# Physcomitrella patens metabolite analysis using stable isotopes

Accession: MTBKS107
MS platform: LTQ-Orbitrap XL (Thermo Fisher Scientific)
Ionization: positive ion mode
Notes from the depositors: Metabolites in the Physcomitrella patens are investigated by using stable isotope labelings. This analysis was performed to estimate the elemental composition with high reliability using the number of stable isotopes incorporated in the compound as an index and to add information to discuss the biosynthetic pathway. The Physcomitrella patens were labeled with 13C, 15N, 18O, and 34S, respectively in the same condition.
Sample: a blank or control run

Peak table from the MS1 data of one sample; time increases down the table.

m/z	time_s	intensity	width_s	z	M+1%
110.020	9	2.6e5	9	-	-
158.003	11	4.6e5	16	-	-
163.133	16	5.7e4	9	-	-
158.003	18	4.7e5	9	-	-
182.985	18	4.4e5	76	-	-
110.020	18	3.0e5	16	-	-
158.961	21	6.7e5	14	-	-
113.964	21	9.8e4	27	-	-
122.964	21	4.5e4	99	-	-
132.004	23	1.1e5	32	-	-
171.034	23	7.4e4	30	-	-
110.020	25	2.9e5	23	-	-
141.959	34	1.8e5	14	-	-
158.961	37	6.7e5	11	-	-
132.004	41	1.0e5	21	-	-
158.961	43	7.5e5	21	-	-
186.956	43	6.7e5	32	-	-
173.030	43	1.1e5	50	-	-
113.964	43	9.1e4	21	-	-
130.008	43	8.3e4	69	-	-
110.020	50	2.3e5	18	-	-
141.959	53	1.5e5	9	-	-
303.884	64	6.8e4	11	-	-
149.956	64	5.7e4	9	-	-
158.961	66	8.4e5	27	-	-
186.956	66	7.4e5	14	-	-
199.988	66	4.1e5	66	-	-
158.003	71	4.2e5	64	-	-
110.020	71	2.5e5	37	-	-
171.149	71	1.5e5	14	-	-
113.964	71	8.4e4	27	-	-
163.133	71	6.2e4	50	-	-
102.034	71	4.7e4	64	-	-
158.961	76	7.6e5	23	-	-
141.959	87	1.7e5	23	-	-
171.149	87	1.5e5	19	-	-
132.004	87	8.7e4	51	-	-
113.964	87	7.4e4	42	-	-
182.985	89	3.7e5	54	-	-
173.030	89	9.3e4	28	-	-
